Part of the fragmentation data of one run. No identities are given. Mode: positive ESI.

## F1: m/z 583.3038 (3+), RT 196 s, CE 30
mass_to_charge: [155.0814,171.0764,183.1492,272.1606,329.1826,555.2878,612.3100,613.3144,725.3948,992.5136]
abundance: [28,21,34,20,20,45,100,25,23,20]

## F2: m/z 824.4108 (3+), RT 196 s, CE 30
mass_to_charge: [496.7613,555.2883,612.3098,992.5161,993.5187,1159.0763,1159.5696,1162.6200,1163.6237,1277.6488]
abundance: [25,18,39,100,45,22,21,46,24,22]

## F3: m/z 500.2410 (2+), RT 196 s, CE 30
mass_to_charge: [127.0866,145.0608,155.0815,169.1336,187.1076,197.1292,242.0779,244.1292,254.1504,497.2730]
abundance: [36,14,54,12,100,9,11,60,12,14]

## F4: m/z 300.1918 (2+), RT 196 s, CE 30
mass_to_charge: [70.0651,86.0964,89.0597,116.0706,123.1168,133.0859,141.1023,157.1335,169.0972,185.1285]
abundance: [40,33,16,100,6,12,13,48,15,12]

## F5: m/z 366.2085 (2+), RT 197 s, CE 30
mass_to_charge: [86.0601,86.0964,120.0808,226.1547,244.1656,301.1868,414.2347,415.2384,618.3246,619.3287]
abundance: [6,100,19,4,17,7,50,8,24,7]

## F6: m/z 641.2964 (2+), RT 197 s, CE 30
mass_to_charge: [171.0765,268.1299,318.1297,415.1823,416.1856,481.2772,482.2805,509.2728,585.2510,586.2551]
abundance: [64,23,52,100,55,25,18,20,47,45]

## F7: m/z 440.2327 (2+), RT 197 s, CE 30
mass_to_charge: [127.0865,155.0815,173.0921,183.1492,187.1077,240.1706,256.1291,268.1292,357.1769,454.2297]
abundance: [62,100,25,68,90,23,28,21,27,22]

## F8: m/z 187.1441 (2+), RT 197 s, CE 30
mass_to_charge: [69.0699,84.0808,86.0964,87.0997,101.1073,129.1022,146.0600,147.1128,243.1703,260.1967]
abundance: [6,49,100,5,5,30,21,10,12,21]

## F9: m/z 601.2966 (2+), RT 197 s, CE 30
mass_to_charge: [141.0660,159.0764,171.0764,285.1197,286.1016,414.2348,508.7573,618.3244,731.4114,903.4617]
abundance: [26,31,41,25,23,100,34,68,27,31]

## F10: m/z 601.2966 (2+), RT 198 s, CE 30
mass_to_charge: [143.0815,159.0763,171.0765,286.1030,414.2350,508.7566,618.3245,731.4097,846.4388,903.4588]
abundance: [36,34,42,33,100,44,72,30,25,42]

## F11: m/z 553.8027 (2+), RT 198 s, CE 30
mass_to_charge: [127.0865,143.1178,155.0815,187.1076,244.1291,821.4630,835.4826,920.4952,936.4888,937.4929]
abundance: [55,100,80,67,45,18,43,27,75,28]

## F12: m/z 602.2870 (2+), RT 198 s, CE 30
mass_to_charge: [143.0816,159.0765,171.0765,286.1038,414.2351,508.7570,618.3250,731.4084,846.4376,903.4574]
abundance: [36,35,45,40,100,49,61,31,31,47]

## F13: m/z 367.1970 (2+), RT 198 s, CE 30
mass_to_charge: [83.0492,86.0964,87.0441,89.0597,99.0440,111.0441,131.0704,133.0860,155.0696,415.2375]
abundance: [20,91,100,96,37,78,29,49,28,22]

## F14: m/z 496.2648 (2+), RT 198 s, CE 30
mass_to_charge: [127.0866,129.1023,155.0815,171.0767,187.1078,244.1293,493.2407,592.3105,612.3090,649.3313]
abundance: [33,33,52,14,100,45,32,13,20,19]

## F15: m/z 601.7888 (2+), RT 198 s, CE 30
mass_to_charge: [143.0815,159.0763,171.0764,286.1032,414.2351,508.7558,618.3245,731.4098,846.4340,903.4585]
abundance: [33,33,42,45,100,54,70,32,29,49]

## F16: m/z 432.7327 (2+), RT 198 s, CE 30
mass_to_charge: [101.0708,127.0866,155.0815,169.1335,226.1187,226.1550,254.1498,576.2782,593.3044,594.3057]
abundance: [29,38,58,35,21,18,21,48,100,27]

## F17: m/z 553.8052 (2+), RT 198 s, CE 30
mass_to_charge: [127.0867,143.1179,155.0815,169.1338,187.1078,244.1291,706.3547,835.4813,936.4895,937.4958]
abundance: [65,100,87,42,74,56,34,44,72,30]

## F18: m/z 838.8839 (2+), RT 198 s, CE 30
mass_to_charge: [155.0814,268.1293,397.1718,462.1832,559.2357,616.2563,1054.5299,1061.5065,1118.5291,1119.5276]
abundance: [33,22,30,38,100,21,25,23,41,22]

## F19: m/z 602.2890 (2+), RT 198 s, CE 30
mass_to_charge: [143.0816,159.0765,171.0765,286.1036,414.2348,508.7571,509.2572,618.3241,846.4390,903.4598]
abundance: [37,31,46,45,100,44,30,64,33,46]

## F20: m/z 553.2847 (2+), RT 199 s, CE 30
mass_to_charge: [127.0867,143.1179,155.0815,169.1336,187.1077,244.1289,706.3536,834.4116,835.4767,936.4893]
abundance: [58,86,100,41,55,57,39,36,46,66]

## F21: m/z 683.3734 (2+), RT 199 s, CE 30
mass_to_charge: [169.1335,171.0764,197.1284,268.1294,339.2026,343.1975,367.1974,424.2185,497.2719,513.2666]
abundance: [8,11,9,6,27,24,30,14,5,100]

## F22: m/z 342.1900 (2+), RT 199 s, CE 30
mass_to_charge: [86.0964,90.0549,143.1179,147.0764,169.1334,171.0764,197.1284,268.1289,339.2025,367.1971]
abundance: [46,41,100,40,36,31,14,13,34,12]

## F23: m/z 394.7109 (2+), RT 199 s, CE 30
mass_to_charge: [84.0444,86.0964,102.0549,110.0713,132.1019,399.2352,500.2827,528.2778,629.3258,657.3217]
abundance: [27,100,41,21,53,22,27,45,34,20]

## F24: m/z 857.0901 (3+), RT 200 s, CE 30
mass_to_charge: [183.1492,217.1183,256.1294,274.1400,442.2296,564.2800,621.2985,969.4286,1159.6108,1194.5403]
abundance: [13,100,33,26,17,13,13,11,11,14]

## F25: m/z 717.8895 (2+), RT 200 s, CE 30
mass_to_charge: [171.0764,242.1501,270.1448,725.3946,726.3964,853.4526,854.4554,924.4897,925.4924,1193.6284]
abundance: [51,25,45,84,26,79,29,100,35,36]

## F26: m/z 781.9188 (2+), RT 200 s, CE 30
mass_to_charge: [171.0764,257.1245,270.1449,342.2144,597.3182,725.3937,853.4514,924.4894,1193.6271,1194.6270]
abundance: [14,20,13,25,13,33,25,37,100,45]

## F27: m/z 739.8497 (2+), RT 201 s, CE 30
mass_to_charge: [171.0764,189.0870,268.1290,387.2044,603.2783,651.3106,748.3628,876.4224,1143.5404,1290.6168]
abundance: [5,100,6,5,9,5,9,13,5,7]

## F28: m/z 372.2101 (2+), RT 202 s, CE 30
mass_to_charge: [86.0600,89.0596,129.1022,130.0498,133.0860,147.0764,157.0972,171.0764,204.0979,317.1456]
abundance: [32,18,100,25,18,48,26,21,25,75]

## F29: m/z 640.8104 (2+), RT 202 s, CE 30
mass_to_charge: [155.0815,171.0768,183.1492,229.1547,286.1762,342.1666,343.1682,397.1692,415.1823,541.3067]
abundance: [50,11,11,100,23,30,30,16,14,11]

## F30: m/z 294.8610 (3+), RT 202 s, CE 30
mass_to_charge: [102.0913,123.1168,136.0756,143.0940,193.1384,202.1074,216.1230,250.1545,302.1959,345.2381]
abundance: [78,100,20,49,74,78,54,21,49,22]

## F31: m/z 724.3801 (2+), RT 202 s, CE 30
mass_to_charge: [343.1608,411.7268,428.2557,496.7614,497.2635,555.2878,612.3101,879.4697,992.5157,993.5181]
abundance: [11,9,11,19,9,11,25,9,100,38]

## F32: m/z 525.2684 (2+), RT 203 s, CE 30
mass_to_charge: [127.0866,147.0764,155.0815,215.1390,226.1195,227.1025,244.1291,254.1498,272.1604,329.1826]
abundance: [15,14,27,32,7,7,100,13,23,8]

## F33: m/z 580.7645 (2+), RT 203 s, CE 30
mass_to_charge: [127.0863,155.0816,171.0764,177.1024,226.1185,244.1292,258.1084,301.1509,371.1942,713.3094]
abundance: [40,91,69,94,53,100,77,84,40,44]

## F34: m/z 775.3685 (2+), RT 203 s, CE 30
mass_to_charge: [171.0766,189.0869,260.1241,261.1258,268.1293,674.3145,748.3627,876.4216,1290.6135,1291.6184]
abundance: [29,6,100,9,6,14,9,11,9,6]

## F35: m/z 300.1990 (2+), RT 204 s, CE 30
mass_to_charge: [102.0913,123.1168,159.0652,193.1384,193.6400,202.1073,216.1229,300.1985,302.1962,416.2278]
abundance: [79,47,11,100,23,27,42,14,25,16]

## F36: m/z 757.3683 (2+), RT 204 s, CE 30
mass_to_charge: [155.0813,215.1389,229.1546,268.1299,399.2242,496.2763,553.2985,718.3477,793.3482,1018.4568]
abundance: [22,26,100,22,39,81,18,20,22,31]

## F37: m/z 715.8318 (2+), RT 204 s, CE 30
mass_to_charge: [171.0764,188.1030,260.1240,261.1266,284.1599,318.1454,355.1970,455.2624,483.2560,577.2621]
abundance: [33,8,100,7,5,5,5,6,6,8]

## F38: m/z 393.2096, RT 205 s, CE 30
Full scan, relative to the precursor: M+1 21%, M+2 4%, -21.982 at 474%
mass_to_charge: [70.0652,72.0809,86.0964,120.0806,393.2091]
abundance: [1,1,2,1,100]

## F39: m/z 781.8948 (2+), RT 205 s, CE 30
mass_to_charge: [258.1447,286.1394,458.1884,496.7616,555.2890,612.3102,879.4659,992.5156,993.5184,1277.6465]
abundance: [8,10,9,12,8,15,7,100,38,9]

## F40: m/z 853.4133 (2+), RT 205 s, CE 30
mass_to_charge: [171.0765,242.1135,313.1870,341.1818,416.2137,830.4043,876.4186,1143.5457,1290.6110,1291.6111]
abundance: [66,100,44,37,51,20,30,20,42,21]

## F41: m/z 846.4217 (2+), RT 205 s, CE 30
mass_to_charge: [155.0815,215.1390,272.1605,985.4330,1153.5229,1210.5450,1211.5432,1392.6910,1393.6877,1477.7064]
abundance: [60,100,62,35,26,51,30,45,35,27]

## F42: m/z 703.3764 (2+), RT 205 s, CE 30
mass_to_charge: [171.0764,187.1077,244.1291,618.3227,837.4574,952.4845,953.4876,1049.5391,1122.5905,1235.6353]
abundance: [75,50,35,35,41,100,37,23,30,25]

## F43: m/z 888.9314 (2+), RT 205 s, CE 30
mass_to_charge: [171.0763,242.1134,313.1870,341.1820,487.2502,819.3978,876.4210,901.4385,1290.6127,1291.6143]
abundance: [65,100,46,43,56,23,39,22,58,32]

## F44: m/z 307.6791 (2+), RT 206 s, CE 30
mass_to_charge: [70.0651,72.0808,86.0600,86.0964,129.1022,157.0971,189.0869,197.1647,225.1599,256.1647]
abundance: [6,41,89,34,62,18,100,8,8,6]

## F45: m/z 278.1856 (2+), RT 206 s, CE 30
mass_to_charge: [86.0963,123.1169,140.1435,159.0652,171.1254,171.6270,202.1072,216.1230,258.1700,278.1855]
abundance: [6,28,11,8,100,18,19,19,21,7]

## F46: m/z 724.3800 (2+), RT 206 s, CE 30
mass_to_charge: [171.0766,171.1129,343.1614,496.7616,528.2863,612.3096,879.4752,992.5164,993.5175,994.5168]
abundance: [25,12,15,15,13,25,14,100,59,15]

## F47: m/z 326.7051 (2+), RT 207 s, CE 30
mass_to_charge: [70.0651,72.0808,86.0964,147.0764,169.1335,185.1647,197.1283,213.1597,227.1025,244.1290]
abundance: [63,57,47,28,22,42,15,14,16,100]

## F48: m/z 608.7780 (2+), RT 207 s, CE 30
mass_to_charge: [171.0763,177.1021,188.1030,189.0869,256.1653,284.1606,371.1562,460.2552,541.2251,729.3033]
abundance: [30,11,17,100,9,8,11,14,32,16]

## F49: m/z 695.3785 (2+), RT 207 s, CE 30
mass_to_charge: [171.0764,187.1077,244.1292,610.3250,821.4617,936.4891,937.4899,1033.5444,1106.5963,1219.6422]
abundance: [82,50,38,26,50,100,34,26,31,27]

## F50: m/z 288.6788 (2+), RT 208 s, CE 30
mass_to_charge: [70.0651,86.0964,110.0712,116.0705,117.0740,160.6077,178.1337,223.1552,251.1501,252.1527]
abundance: [48,39,61,100,4,9,3,33,40,5]

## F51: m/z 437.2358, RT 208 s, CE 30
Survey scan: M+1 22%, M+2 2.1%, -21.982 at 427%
mass_to_charge: [70.0652,86.0965,437.2351]
abundance: [1,1,100]

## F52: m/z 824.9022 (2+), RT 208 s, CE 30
mass_to_charge: [171.0764,189.1234,242.1134,268.1292,359.1925,748.3621,773.3849,876.4232,1290.6158,1291.6096]
abundance: [59,15,62,11,100,14,20,20,20,13]

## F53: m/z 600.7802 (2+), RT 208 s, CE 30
mass_to_charge: [171.0764,173.0920,177.1022,188.1030,256.1651,284.1602,371.1555,460.2574,541.2245,713.3096]
abundance: [35,100,13,20,11,19,13,12,35,12]

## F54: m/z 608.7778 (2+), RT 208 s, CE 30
mass_to_charge: [171.0765,183.1492,189.0870,215.1389,226.1185,272.1604,311.2076,368.2290,396.2244,482.2969]
abundance: [37,56,100,59,53,50,65,42,38,44]

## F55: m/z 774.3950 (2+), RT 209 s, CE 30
mass_to_charge: [155.0814,215.1390,272.1607,841.3809,1009.4686,1066.4927,1248.6337,1249.6376,1276.6292,1333.6523]
abundance: [59,100,63,31,24,55,60,27,38,39]

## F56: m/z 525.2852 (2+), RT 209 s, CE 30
mass_to_charge: [127.0866,143.1179,155.0814,171.1125,183.1492,187.1076,244.1293,357.1767,454.2295,511.2497]
abundance: [40,43,58,18,25,100,26,39,61,32]

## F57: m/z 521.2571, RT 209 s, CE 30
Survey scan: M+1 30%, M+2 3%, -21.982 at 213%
mass_to_charge: [57.9181,70.0651,86.0964,521.2562]
abundance: [5,1,1,100]

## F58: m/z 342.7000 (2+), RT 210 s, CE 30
mass_to_charge: [72.0808,86.0964,87.0553,133.0607,213.0868,215.1388,230.1134,243.1338,244.1372,356.2180]
abundance: [11,60,9,22,41,24,36,100,10,22]

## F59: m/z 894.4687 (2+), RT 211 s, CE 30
mass_to_charge: [169.1335,254.1500,337.1870,365.1821,422.2033,837.4583,952.4835,1235.6387,1236.6390,1405.7439]
abundance: [14,9,14,9,19,24,15,100,45,20]

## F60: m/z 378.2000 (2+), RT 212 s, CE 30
mass_to_charge: [86.0964,115.0865,157.0607,167.0814,175.0713,184.1079,203.0661,212.1028,229.1545,309.1448]
abundance: [100,11,18,25,13,20,14,77,74,11]

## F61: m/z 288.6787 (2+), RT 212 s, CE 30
mass_to_charge: [70.0652,86.0964,110.0713,116.0706,129.1022,160.6076,219.1132,223.1553,251.1503,252.1535]
abundance: [61,42,60,100,5,8,5,31,40,5]

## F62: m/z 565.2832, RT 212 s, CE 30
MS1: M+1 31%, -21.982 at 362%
mass_to_charge: [70.0651,565.2823]
abundance: [1,100]

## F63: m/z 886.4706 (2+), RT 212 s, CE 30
mass_to_charge: [169.1335,254.1499,337.1862,422.2019,821.4628,936.4904,1219.6428,1220.6433,1389.7505,1390.7473]
abundance: [16,10,15,19,25,16,100,48,18,10]

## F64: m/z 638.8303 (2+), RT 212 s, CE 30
mass_to_charge: [155.0815,187.0712,215.1390,226.1180,272.1604,408.2642,436.2587,465.2835,493.2754,795.3595]
abundance: [58,12,100,13,46,9,10,12,11,10]

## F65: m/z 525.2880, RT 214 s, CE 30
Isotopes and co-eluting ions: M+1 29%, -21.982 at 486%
mass_to_charge: [70.0652,525.2876]
abundance: [1,100]

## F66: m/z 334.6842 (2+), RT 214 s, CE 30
mass_to_charge: [86.0964,141.1022,156.1017,167.0814,183.1487,184.1091,195.0762,201.1232,212.1028,229.1544]
abundance: [51,10,12,12,8,13,9,100,59,55]

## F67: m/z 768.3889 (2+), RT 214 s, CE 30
mass_to_charge: [155.0815,187.0712,255.1336,303.1298,343.1612,400.1813,457.2031,624.3354,710.3468,1080.5337]
abundance: [29,34,24,47,23,100,48,23,21,36]

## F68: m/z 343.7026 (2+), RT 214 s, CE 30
mass_to_charge: [86.0963,142.0975,214.1296,229.1546,311.1824,413.2298,430.2559,431.2586,458.2510,459.2536]
abundance: [11,8,21,50,8,9,100,23,84,19]

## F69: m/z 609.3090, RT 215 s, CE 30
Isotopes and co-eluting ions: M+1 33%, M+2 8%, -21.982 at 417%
mass_to_charge: [70.0651,86.0963,609.3083]
abundance: [1,1,100]

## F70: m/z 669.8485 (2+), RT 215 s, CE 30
mass_to_charge: [171.0764,212.1030,213.1063,229.1546,230.1579,270.1448,286.1762,399.2243,440.2506,441.2548]
abundance: [13,40,19,100,39,8,7,31,11,18]

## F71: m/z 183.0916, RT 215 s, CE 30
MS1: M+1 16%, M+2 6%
mass_to_charge: [70.0652,86.0962,97.9689,113.9636,137.0788,141.9587,155.1178,183.0917]
abundance: [1,1,2,1,1,1,1,100]

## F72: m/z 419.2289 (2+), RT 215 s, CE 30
mass_to_charge: [155.0814,183.1491,213.0869,217.1333,230.1133,252.1340,263.1388,320.1602,337.2234,365.2184]
abundance: [42,32,22,19,100,21,65,16,50,17]

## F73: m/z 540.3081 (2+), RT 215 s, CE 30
mass_to_charge: [155.1178,183.1129,200.1392,215.1388,228.1341,308.1970,537.3030,620.3393,638.3500,852.4797]
abundance: [10,10,65,100,11,14,12,17,17,10]

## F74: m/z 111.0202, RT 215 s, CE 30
mass_to_charge: [42.0338,77.9988,78.9989,87.0040,88.0042,89.0018,90.0081,97.0096,100.0138,111.0202]
abundance: [14,7,43,7,100,12,6,13,6,36]

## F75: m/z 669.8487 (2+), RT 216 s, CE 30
mass_to_charge: [171.0763,212.1030,229.1546,230.1577,242.1496,270.1445,286.1760,341.1820,399.2238,400.2284]
abundance: [23,13,100,20,10,14,15,13,56,11]

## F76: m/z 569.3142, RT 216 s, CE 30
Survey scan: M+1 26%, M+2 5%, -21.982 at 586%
mass_to_charge: [569.0759,569.1286,569.3137,569.4971,569.5485]
abundance: [1,1,100,1,1]

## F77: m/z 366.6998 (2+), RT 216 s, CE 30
mass_to_charge: [84.0443,86.0964,101.0709,102.0549,118.0862,120.0808,207.1126,233.1648,261.1597,389.2184]
abundance: [58,40,100,61,76,64,21,56,35,22]

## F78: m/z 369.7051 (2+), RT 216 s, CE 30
mass_to_charge: [86.0964,116.0706,152.0818,247.1556,251.1500,272.1240,275.1500,293.1609,349.1874,377.1823]
abundance: [16,100,9,6,6,7,7,16,6,10]

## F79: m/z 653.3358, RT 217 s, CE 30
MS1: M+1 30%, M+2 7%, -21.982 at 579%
mass_to_charge: [70.0651,244.1291,653.3348]
abundance: [1,1,100]

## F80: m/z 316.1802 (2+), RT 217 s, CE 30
mass_to_charge: [69.0335,86.0965,87.0440,89.0596,99.0440,111.0440,122.0649,133.0858,144.0783,157.1335]
abundance: [32,16,37,100,18,15,18,31,12,30]

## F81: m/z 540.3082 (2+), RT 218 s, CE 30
mass_to_charge: [155.1174,200.1393,201.1434,215.1389,216.1421,228.1343,308.1971,537.3046,621.3429,639.3531]
abundance: [10,55,10,100,23,9,12,9,10,11]

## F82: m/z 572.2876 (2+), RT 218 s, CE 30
mass_to_charge: [143.1179,171.0764,187.1075,244.1291,300.1187,357.1778,447.1867,504.2083,589.2983,617.2920]
abundance: [24,23,100,18,25,56,9,9,25,9]

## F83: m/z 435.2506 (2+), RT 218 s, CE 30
mass_to_charge: [95.0490,99.0441,111.0440,113.0599,131.0702,133.0859,151.0962,155.0703,177.1122,195.1226]
abundance: [9,10,24,10,7,100,9,18,15,11]

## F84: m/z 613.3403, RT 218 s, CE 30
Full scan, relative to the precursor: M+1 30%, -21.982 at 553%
mass_to_charge: [613.0772,613.3400,613.5439,613.6049]
abundance: [1,100,1,1]

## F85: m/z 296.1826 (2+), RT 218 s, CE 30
mass_to_charge: [73.0284,80.0544,87.0440,89.0596,90.0629,102.0674,120.0809,124.0806,133.0858,177.1119]
abundance: [25,24,7,100,3,19,2,10,42,7]

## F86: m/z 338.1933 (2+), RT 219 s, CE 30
mass_to_charge: [83.0491,87.0440,89.0596,99.0440,100.0520,111.0439,122.0649,133.0858,144.0779,155.0701]
abundance: [7,39,100,18,8,14,17,37,10,10]

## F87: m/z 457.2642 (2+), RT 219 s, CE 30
mass_to_charge: [99.0440,111.0441,113.0598,133.0858,151.0966,155.0700,177.1120,195.1230,199.0960,229.1549]
abundance: [12,25,9,100,9,17,16,11,10,15]

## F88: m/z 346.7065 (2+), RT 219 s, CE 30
mass_to_charge: [87.0440,89.0596,99.0440,111.0440,122.0649,131.0702,133.0858,144.0780,155.0702,177.1121]
abundance: [31,100,17,13,14,6,46,11,12,7]

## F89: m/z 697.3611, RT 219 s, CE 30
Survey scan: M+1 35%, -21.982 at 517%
mass_to_charge: [697.0444,697.1089,697.3610,697.6066,697.6819]
abundance: [1,1,100,1,1]

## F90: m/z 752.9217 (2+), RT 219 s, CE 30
mass_to_charge: [215.1390,226.1183,340.1614,425.2510,453.2455,537.3043,620.3403,638.3494,852.4812,853.4890]
abundance: [100,35,57,18,37,13,22,31,66,25]

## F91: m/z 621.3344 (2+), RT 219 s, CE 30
mass_to_charge: [200.1391,215.1389,242.1496,263.1388,264.1416,308.1973,391.2342,409.2446,537.3031,638.3514]
abundance: [12,100,10,10,7,14,10,9,11,15]

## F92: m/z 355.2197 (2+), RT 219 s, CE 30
mass_to_charge: [87.0440,89.0596,99.0440,111.0440,122.0647,133.0858,144.0784,155.0701,166.0908,177.1118]
abundance: [28,100,17,13,10,58,8,13,8,13]

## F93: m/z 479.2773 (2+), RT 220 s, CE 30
mass_to_charge: [111.0441,113.0597,133.0859,137.0597,151.0961,155.0700,177.1122,195.1226,199.0961,243.1221]
abundance: [25,8,100,11,9,18,15,10,12,7]

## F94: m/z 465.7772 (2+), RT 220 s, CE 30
mass_to_charge: [111.0441,133.0859,151.0968,155.0701,157.1335,166.0869,177.1122,185.1289,195.1228,281.1127]
abundance: [17,100,11,13,17,8,19,9,12,11]

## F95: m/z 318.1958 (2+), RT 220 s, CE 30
mass_to_charge: [73.0284,80.0544,87.0440,89.0597,90.0630,102.0675,124.0806,133.0859,146.0939,177.1121]
abundance: [24,24,7,100,3,20,10,43,2,7]

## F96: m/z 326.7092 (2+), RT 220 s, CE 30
mass_to_charge: [70.0651,73.0284,80.0544,87.0439,89.0596,102.0674,124.0805,133.0858,177.1120,244.1279]
abundance: [4,13,21,6,100,17,11,57,12,4]

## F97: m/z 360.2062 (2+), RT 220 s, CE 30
mass_to_charge: [87.0440,89.0596,99.0440,100.0519,111.0440,122.0649,133.0858,144.0779,155.0701,177.1118]
abundance: [38,100,17,7,14,17,40,9,10,7]

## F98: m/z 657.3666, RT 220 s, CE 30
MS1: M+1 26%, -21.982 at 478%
mass_to_charge: [73.0417,657.3666]
abundance: [5,100]

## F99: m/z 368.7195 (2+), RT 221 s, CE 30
mass_to_charge: [87.0440,89.0596,99.0440,111.0440,122.0649,131.0702,133.0859,144.0779,155.0701,177.1119]
abundance: [34,100,18,14,13,6,50,11,10,8]

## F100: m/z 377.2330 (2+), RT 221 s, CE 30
mass_to_charge: [87.0441,89.0596,99.0440,111.0441,122.0648,133.0858,144.0779,155.0701,177.1121,230.1578]
abundance: [29,100,20,12,10,57,14,12,14,9]

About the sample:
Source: Lacticaseibacillus casei
Instrument: Thermo Orbitrap Exploris 120
Dose: 1.5 mM
Material: bacterial cells
Time: 2 hours
Method: positive ion mode, reversed phase
Treatment: hydrogen peroxide oxidative stress
Medium: MRS
Genotype: evolved strain
Project: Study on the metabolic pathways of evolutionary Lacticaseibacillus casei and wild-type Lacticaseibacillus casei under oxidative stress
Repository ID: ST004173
